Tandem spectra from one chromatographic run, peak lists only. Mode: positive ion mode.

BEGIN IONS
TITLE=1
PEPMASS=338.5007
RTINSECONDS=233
110.0384 100
244.1472 41
129.0722 25
147.0849 25
70.0252 22
120.0490 18
84.0438 16
217.1122 16
266.1451 14
130.0565 13
313.1719 10
226.1342 9
231.1051 9
240.1132 9
226.1085 8
248.1346 8
155.0652 8
111.0400 7
168.0871 6
139.0943 6
245.1515 6
167.0929 5
116.0383 5
182.0867 5
249.1193 5
296.1430 5
93.0086 4
245.1100 4
84.0068 4
209.1063 4
221.1160 4
156.0517 4
274.1379 4
104.0204 4
195.0918 4
183.1266 3
END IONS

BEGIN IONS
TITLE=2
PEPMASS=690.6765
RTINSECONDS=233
428.2074 100
331.1490 48
120.0492 27
226.0990 27
429.2087 23
323.1590 22
269.0904 22
673.3423 22
229.1350 20
195.0897 17
212.1190 17
380.1631 17
278.1351 17
485.2353 17
682.3519 17
296.1467 15
397.1568 15
70.0252 14
395.2189 14
526.2662 13
533.7614 12
673.8477 12
217.0609 12
314.1222 11
363.1671 11
682.8520 10
623.8112 10
235.0983 10
367.2231 9
234.0906 9
183.1253 9
216.0769 9
632.8144 9
245.1083 9
104.0191 9
377.2073 8
END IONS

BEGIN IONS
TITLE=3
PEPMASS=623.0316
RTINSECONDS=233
540.0032 100
623.0312 97
477.9849 36
558.0138 29
475.9885 21
393.9617 21
455.9812 17
413.9687 13
415.9651 13
331.9419 12
351.9487 10
541.0070 10
289.9293 6
229.1355 5
457.9767 5
353.9420 5
287.9329 4
120.0499 4
125.9612 4
478.9848 4
70.0256 4
291.9232 4
395.9562 4
373.9539 4
269.9207 4
129.0723 4
END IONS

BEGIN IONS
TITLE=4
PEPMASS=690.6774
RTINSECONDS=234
428.2066 100
331.1497 46
120.0495 30
269.0908 29
226.0998 26
323.1590 26
229.1354 22
429.2082 21
380.1616 19
195.0901 18
485.2353 17
682.3512 16
673.3424 15
278.1348 15
395.2205 14
296.1473 13
397.1578 13
70.0256 13
212.1197 12
682.8524 12
623.8100 12
363.1675 12
526.2647 12
314.1222 12
217.0615 10
367.2236 9
573.3109 9
632.8135 9
183.1262 8
216.0773 8
485.7382 8
533.7664 8
234.0913 8
235.0986 8
244.1104 8
211.1235 8
END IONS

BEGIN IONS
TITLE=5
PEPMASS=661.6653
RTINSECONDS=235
341.1703 100
244.1111 72
120.0495 20
342.1724 17
245.1093 16
147.0485 15
278.1342 15
229.1354 14
269.0896 13
70.0256 12
296.1457 11
380.1617 10
395.2185 10
485.2344 9
183.1255 9
363.1666 9
397.1552 9
227.0834 8
129.0719 8
623.8090 7
235.1000 7
377.2092 7
136.0463 6
211.1228 6
86.0596 6
367.2230 6
526.2663 6
195.0898 6
116.0393 5
573.3105 5
632.8159 5
624.3140 5
226.0995 5
104.0191 5
485.7326 5
217.1099 5
END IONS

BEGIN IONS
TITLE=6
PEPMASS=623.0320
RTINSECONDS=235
540.0029 100
623.0316 95
477.9840 37
558.0147 32
455.9807 24
393.9617 22
475.9891 20
413.9695 15
415.9645 13
331.9416 13
541.0048 10
289.9277 9
351.9499 8
457.9784 6
353.9456 5
269.9202 5
229.1354 5
329.9471 5
333.9370 4
373.9544 4
290.9144 4
120.0500 4
287.9324 4
395.9563 4
478.9805 4
291.9252 4
110.0395 4
END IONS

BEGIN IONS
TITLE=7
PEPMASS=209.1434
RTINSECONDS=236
125.0767 100
82.0152 17
209.1438 15
167.0922 12
126.0796 7
END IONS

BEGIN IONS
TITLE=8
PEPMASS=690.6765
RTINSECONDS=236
428.2066 100
331.1490 41
120.0493 30
226.0987 28
323.1571 24
229.1360 21
429.2088 20
195.0899 20
269.0898 20
380.1618 17
397.1560 17
682.3518 17
673.3417 17
278.1346 16
395.2198 15
296.1479 15
212.1198 15
485.2361 14
526.2671 12
682.8488 12
70.0255 12
363.1670 12
234.0899 12
217.0621 10
632.8103 10
485.7362 10
377.2100 9
314.1234 9
573.3128 9
623.8090 9
533.7595 8
183.1237 8
367.2252 8
244.1105 8
110.0386 8
341.1693 7
END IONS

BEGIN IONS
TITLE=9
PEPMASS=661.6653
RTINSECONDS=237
341.1698 100
244.1110 73
120.0497 23
342.1729 20
278.1344 15
229.1355 13
245.1101 13
147.0488 12
269.0909 11
397.1585 11
110.0381 11
380.1602 11
395.2215 11
363.1682 10
296.1458 10
70.0259 10
129.0713 8
623.8106 8
485.2354 8
86.0591 8
183.1257 7
235.1003 7
227.0825 7
485.7345 7
367.2256 6
217.1128 6
526.2675 6
195.0898 6
377.2098 6
633.3131 5
104.0201 5
533.7678 5
573.3116 5
116.0386 5
211.1228 5
136.0459 5
END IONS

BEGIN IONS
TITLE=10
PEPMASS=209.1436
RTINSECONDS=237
125.0766 100
82.0152 16
209.1436 15
167.0923 12
126.0795 8
END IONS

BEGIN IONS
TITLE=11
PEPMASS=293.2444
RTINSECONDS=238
193.1472 100
151.0955 44
194.1508 16
293.2432 12
136.0702 11
150.0887 5
152.1003 5
137.0764 5
178.1218 4
110.0381 4
135.0640 3
END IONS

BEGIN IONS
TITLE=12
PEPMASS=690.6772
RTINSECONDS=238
428.2067 100
331.1497 43
120.0491 31
429.2085 25
226.0992 24
323.1586 23
269.0908 22
673.3417 22
195.0905 20
682.3521 18
229.1356 18
380.1615 16
278.1342 16
397.1582 15
296.1465 15
395.2200 15
485.2356 15
682.8523 13
212.1188 13
70.0254 12
526.2676 11
632.8151 10
363.1698 10
235.0990 10
183.1244 10
216.0770 10
217.0617 10
485.7353 9
377.2092 9
633.3195 9
674.3438 9
673.8465 9
295.1616 9
110.0382 9
533.7640 8
623.8130 8
END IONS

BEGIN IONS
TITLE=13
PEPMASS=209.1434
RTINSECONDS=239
125.0767 100
167.0913 19
209.1430 16
110.0386 13
154.0471 12
82.0154 9
98.0255 8
138.0995 7
126.0808 7
70.0253 6
147.0639 4
83.0221 4
123.0235 4
122.0403 4
166.0849 4
164.9976 3
149.0821 3
END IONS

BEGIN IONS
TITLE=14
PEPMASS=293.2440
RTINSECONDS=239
193.1471 100
151.0954 48
194.1498 14
293.2443 12
136.0702 11
110.0380 6
150.0877 5
152.0995 5
178.1218 4
137.0770 4
108.0349 3
END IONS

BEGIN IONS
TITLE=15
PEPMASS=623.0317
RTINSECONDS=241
540.0026 100
623.0312 100
477.9846 39
558.0139 32
393.9616 25
475.9878 24
455.9811 21
413.9696 16
415.9639 15
331.9413 13
541.0050 11
351.9490 10
457.9768 6
373.9551 5
289.9277 5
269.9199 5
478.9794 5
290.9125 5
353.9438 5
333.9366 4
291.9247 4
329.9460 4
267.9241 4
END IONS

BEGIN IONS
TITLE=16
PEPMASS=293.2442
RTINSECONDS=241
193.1466 100
151.0953 48
194.1494 16
136.0691 13
293.2426 12
110.0380 7
152.0993 6
150.0874 5
178.1220 5
84.0431 4
120.0504 4
70.0258 3
135.0616 3
137.0761 3
END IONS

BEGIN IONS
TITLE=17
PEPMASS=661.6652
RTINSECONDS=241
341.1699 100
244.1109 79
120.0495 22
342.1715 18
245.1101 16
269.0914 15
397.1564 13
296.1456 13
485.2347 13
147.0478 12
229.1344 11
395.2188 11
380.1618 11
278.1350 10
70.0254 9
363.1701 8
110.0389 8
227.0820 8
526.2659 8
624.3093 7
129.0721 7
116.0387 7
211.1223 7
632.8167 6
226.1605 6
86.0597 6
377.2132 6
485.7337 6
104.0197 6
623.8119 6
573.3082 5
367.2233 5
130.0182 5
309.1887 5
183.1253 5
235.1032 5
END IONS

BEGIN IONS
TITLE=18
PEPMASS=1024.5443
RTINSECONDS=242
539.2832 100
295.1511 70
392.2092 69
652.3711 66
583.3215 52
245.0954 45
511.2882 34
540.2862 27
653.3735 25
314.1725 21
780.4324 19
355.1504 18
373.1621 17
584.3243 16
455.2600 13
393.2129 12
342.1704 11
512.2899 11
827.4331 10
296.1550 9
356.1387 9
781.4385 9
486.2615 8
654.3757 7
148.0329 6
624.3735 6
669.4003 6
472.2859 5
209.0712 5
246.0990 5
427.2609 5
541.2892 4
70.0257 4
828.4388 4
315.1760 4
229.1349 4
END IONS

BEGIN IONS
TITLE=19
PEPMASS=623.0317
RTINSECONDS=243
540.0032 100
623.0312 98
477.9847 38
558.0146 33
393.9617 24
475.9887 23
455.9805 20
413.9687 16
415.9652 15
331.9425 13
541.0044 11
351.9488 8
457.9773 8
289.9279 7
353.9445 5
287.9324 5
269.9206 5
311.9344 4
291.9237 4
478.9850 4
373.9535 4
125.9604 4
329.9477 4
290.9153 4
333.9384 4
245.9191 4
110.0378 4
END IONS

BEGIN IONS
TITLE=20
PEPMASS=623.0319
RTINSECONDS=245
540.0032 100
623.0314 92
477.9849 38
558.0143 32
475.9890 23
393.9619 22
455.9813 19
413.9694 16
415.9649 15
541.0059 11
331.9427 10
351.9495 8
457.9778 7
289.9294 7
269.9200 5
395.9581 5
333.9388 5
229.1353 5
353.9444 5
291.9247 4
329.9474 4
373.9548 4
478.9847 4
287.9312 4
END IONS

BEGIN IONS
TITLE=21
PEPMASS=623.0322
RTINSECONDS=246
540.0028 100
623.0308 98
477.9837 36
558.0142 33
475.9883 25
393.9612 22
455.9816 21
413.9693 15
415.9646 14
541.0048 12
331.9423 11
351.9489 9
289.9280 8
229.1342 7
457.9767 7
353.9454 6
291.9243 5
269.9213 5
395.9560 5
287.9332 5
373.9556 4
290.9132 4
478.9851 4
END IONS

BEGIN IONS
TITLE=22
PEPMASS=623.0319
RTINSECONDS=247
540.0027 100
623.0316 95
477.9842 40
558.0130 34
393.9623 25
475.9878 21
455.9814 18
413.9697 16
415.9639 15
331.9424 14
541.0067 11
351.9498 8
289.9284 8
457.9770 7
329.9455 6
291.9245 5
373.9547 5
287.9332 5
269.9204 5
395.9610 4
333.9377 4
353.9451 4
290.9138 4
311.9341 4
END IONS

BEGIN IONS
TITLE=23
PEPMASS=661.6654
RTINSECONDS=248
341.1707 100
244.1111 69
120.0500 19
245.1107 16
147.0487 15
342.1731 15
269.0909 14
397.1552 13
485.2342 12
363.1654 10
296.1476 10
278.1345 10
195.0892 10
70.0244 10
395.2202 9
235.0993 7
380.1609 7
526.2657 7
227.0835 7
229.1350 7
623.8121 7
217.1130 7
126.0240 6
632.8143 6
377.2104 6
367.2242 6
183.1245 6
533.7646 6
129.0726 5
624.3123 5
136.0463 5
534.2644 5
573.3121 5
485.7402 5
211.1233 5
351.1921 4
END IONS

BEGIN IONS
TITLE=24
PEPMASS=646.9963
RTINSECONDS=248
428.2065 100
120.0494 51
331.1498 46
226.0980 37
266.1091 33
323.1576 31
363.1672 29
419.7132 28
429.2113 25
616.8309 25
395.2198 25
278.1361 22
110.0386 22
607.8236 20
195.0893 19
617.3335 18
212.1180 18
296.1449 18
244.1111 17
468.2392 17
628.2930 16
567.2931 16
235.0991 16
573.3124 16
229.1340 15
217.0615 15
70.0257 15
183.1250 15
608.3245 15
558.2875 14
155.0654 14
405.7124 13
644.3638 12
315.1393 12
377.2103 11
104.0184 11
END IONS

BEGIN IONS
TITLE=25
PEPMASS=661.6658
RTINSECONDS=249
341.1695 100
244.1109 82
120.0497 23
342.1741 21
278.1351 18
269.0897 18
147.0482 17
245.1127 15
70.0255 14
397.1575 13
485.2354 13
395.2213 12
380.1612 11
229.1341 11
296.1462 10
363.1654 10
195.0902 9
86.0596 8
183.1256 8
235.1002 8
110.0381 8
623.8138 7
126.0244 6
377.2113 6
632.8148 6
116.0379 6
573.3144 6
526.2639 6
136.0463 6
129.0727 6
367.2232 6
533.7568 5
104.0185 5
633.3179 5
624.3130 5
227.0837 5
END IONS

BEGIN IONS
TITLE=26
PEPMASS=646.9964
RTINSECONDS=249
428.2066 100
120.0495 41
331.1494 38
266.1085 31
195.0903 27
363.1668 27
323.1586 26
419.7111 25
616.8283 25
278.1335 23
226.0984 22
429.2116 20
558.2903 20
235.0997 19
244.1105 18
110.0386 18
628.2999 17
395.2197 17
567.2954 17
607.8257 16
212.1197 16
129.0719 15
216.0763 14
296.1482 14
116.0383 13
617.3273 13
468.2421 13
573.3123 12
229.1347 12
136.0467 12
314.1202 12
558.7855 12
155.0646 11
377.2088 11
217.0622 11
183.1266 11
END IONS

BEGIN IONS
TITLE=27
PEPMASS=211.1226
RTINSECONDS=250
110.0387 100
125.0772 44
154.0464 36
70.0254 31
98.0247 25
211.1221 25
83.0233 22
138.1007 17
167.0904 17
183.1250 15
162.0763 14
156.0522 13
93.0087 13
82.0142 12
95.0258 11
114.0586 10
153.0406 8
137.0435 7
169.0513 7
111.0423 7
152.0444 6
123.0246 5
155.0466 5
98.9397 5
193.0563 4
151.0932 4
86.0601 4
112.0529 4
125.0439 4
209.1436 4
130.0342 4
140.1167 4
126.0762 4
207.1024 4
163.0958 4
122.0497 4
END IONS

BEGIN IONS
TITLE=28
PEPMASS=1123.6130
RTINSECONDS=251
539.2837 100
392.2097 74
652.3711 72
344.1708 70
295.1510 64
583.3224 60
511.2878 41
540.2875 33
472.2346 30
653.3737 30
780.4333 22
314.1735 19
584.3244 18
926.5052 17
393.2126 17
717.1891 16
345.1745 15
454.2263 14
296.1539 14
719.1874 13
227.0827 13
455.2596 13
342.1697 12
512.2946 12
585.3267 10
927.5062 10
781.4434 10
70.0254 9
229.0997 8
624.3734 7
721.1900 7
541.2900 7
473.2439 7
486.2668 7
654.3752 6
718.1931 6
END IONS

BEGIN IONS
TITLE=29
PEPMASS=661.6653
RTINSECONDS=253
341.1702 100
244.1114 82
120.0492 21
342.1708 17
658.2858 16
278.1349 16
245.1129 13
269.0925 13
296.1458 13
395.2201 12
397.1558 12
380.1631 11
147.0483 11
70.0252 9
129.0716 9
363.1675 9
235.0999 9
110.0386 8
623.8135 8
485.2338 7
227.0844 7
195.0903 7
533.7650 7
485.7393 7
377.2130 7
229.1350 7
526.2677 7
624.3071 6
389.2159 6
183.1262 6
367.2223 6
217.1100 6
573.3120 5
633.3220 5
658.4578 5
136.0453 5
END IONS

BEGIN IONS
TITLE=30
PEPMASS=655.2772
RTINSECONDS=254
655.2769 100
596.2631 3
244.1115 3
120.0489 1
70.0252 1
110.0377 1
169.1088 1
597.2675 1
129.0714 1
245.1076 1
183.1252 1
369.1851 1
86.0594 1
582.2455 1
END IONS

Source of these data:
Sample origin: Paenibacillus
MS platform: impact HD
Study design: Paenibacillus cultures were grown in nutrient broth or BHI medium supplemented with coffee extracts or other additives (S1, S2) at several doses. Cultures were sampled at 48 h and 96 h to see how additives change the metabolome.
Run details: material: bacterial culture extract; time: 48 h; medium: BHI
Title: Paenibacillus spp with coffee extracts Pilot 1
